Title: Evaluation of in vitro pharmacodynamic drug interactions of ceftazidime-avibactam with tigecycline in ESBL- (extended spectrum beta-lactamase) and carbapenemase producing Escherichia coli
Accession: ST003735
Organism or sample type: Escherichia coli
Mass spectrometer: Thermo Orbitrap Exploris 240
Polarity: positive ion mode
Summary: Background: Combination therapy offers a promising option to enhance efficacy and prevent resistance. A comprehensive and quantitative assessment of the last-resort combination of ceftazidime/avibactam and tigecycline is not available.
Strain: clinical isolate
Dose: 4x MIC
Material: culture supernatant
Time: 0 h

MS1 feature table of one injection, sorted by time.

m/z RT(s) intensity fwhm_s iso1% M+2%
235.1185 242 3.3e7 18 - -
122.0810 243 7.3e6 5 - -
242.1859 246 6.6e7 7 - -
265.1542 250 6.4e7 16 15 -
132.1017 250 4.7e7 11 - -
326.2070 250 1.6e7 37 - -
360.1913 250 8.0e6 40 21 -
263.1421 251 2.5e7 14 13 5
394.2332 254 1.8e7 16 23 3
70.0644 254 1.0e7 18 6 -
622.3798 254 9.1e6 14 - -
70.0637 254 8.1e6 10 7 -
86.0962 255 2.5e7 9 - -
229.1466 256 1.3e7 11 - -
70.0649 257 1.2e7 3 5 -
229.1543 257 1.4e9 23 12 -
276.1702 258 1.4e7 12 17 -
230.1515 258 1.0e7 23 12 -
132.1017 259 6.1e7 7 - -
70.0650 259 1.1e7 7 6 -
229.1602 259 1.0e7 16 - -
539.3178 259 6.7e6 21 29 7
514.3228 260 2.3e7 18 29 -
560.3645 260 1.7e7 29 29 -
122.0809 261 7.5e6 20 - -
86.0963 264 3.4e7 9 - -
132.1017 265 7.8e7 6 - -
470.2967 265 1.5e7 16 25 -
242.1859 267 1.4e8 10 12 1
573.3961 267 1.3e7 9 29 6
120.0806 269 1.8e7 4 - -
116.0704 269 1.5e7 12 - -
122.0810 270 7.8e6 9 - -
332.2176 270 4.2e7 21 17 -
231.1125 270 1.2e7 8 15 -
132.1017 271 1.1e8 5 6 -
120.0806 272 3.4e7 4 - -
122.0810 273 8.5e6 25 - -
132.1017 274 1.4e8 8 - -
295.1648 276 1.2e8 14 15 -
249.1266 279 1.3e7 17 12 6
120.0806 281 1.1e8 6 - -
166.0860 282 4.1e8 8 - -
594.3488 282 1.4e7 16 34 7
263.1387 285 9.8e8 16 15 1
70.0638 285 8.7e6 18 6 -
86.0963 286 9.3e7 6 - -
70.0650 286 8.8e6 12 5 -
166.0860 287 5.0e8 8 10 -
120.0806 287 1.6e8 10 9 -
172.1062 287 1.0e7 10 - -
149.0595 287 6.8e6 15 12 -
304.1763 290 1.9e8 11 16 1
263.1458 290 7.1e6 13 - -
86.0963 291 1.8e8 6 - -
231.1126 292 7.7e6 9 19 -
132.1017 293 4.0e8 6 - -
86.0963 296 3.0e8 6 - -
256.1766 297 2.7e8 9 11 -
86.0963 299 3.2e8 6 0 -
133.1050 299 4.5e7 4 3 -
132.1037 299 1.7e7 4 - -
132.1017 301 6.7e8 5 7 -
329.1492 301 3.5e7 12 - -
86.0963 303 3.2e8 4 6 -
254.1609 304 3.2e8 11 11 -
371.2286 304 1.2e7 18 22 3
330.1526 304 7.5e6 11 - -
86.0963 306 2.1e8 5 - -
86.0963 308 1.1e8 4 - -
215.1388 310 3.0e7 16 - -
86.0962 311 9.3e7 3 - -
260.1425 311 1.9e7 9 11 4
276.1702 313 1.3e8 8 15 1
320.1634 315 3.3e7 11 14 4
129.1021 317 9.3e6 6 7 -
360.2125 317 7.2e6 15 18 4
116.0704 318 1.7e7 24 - -
122.0810 318 9.4e6 59 - -
301.1291 320 1.5e7 18 16 1
411.2597 320 9.5e6 15 22 4
86.0963 320 1.2e8 14 - -
217.1544 320 1.2e8 9 10 -
72.0806 320 7.8e6 16 5 -
133.1050 322 1.6e7 6 - -
374.2282 322 8.6e6 11 18 -
86.0962 323 1.5e8 4 - -
132.1016 325 3.1e8 7 5 -
228.1703 326 1.2e8 10 11 1
545.3649 326 3.0e7 7 27 6
311.1022 327 8.1e6 8 18 -
139.1188 327 8.1e6 18 - -
86.0962 328 1.8e8 5 0 -
318.2017 328 1.0e8 9 15 1
635.3961 328 2.0e7 7 33 6
356.1577 328 1.7e7 7 13 8
187.1075 328 1.4e7 8 9 -
312.1913 328 1.3e7 15 - -
159.1126 328 1.1e7 9 8 -
340.1837 328 6.9e6 7 17 -
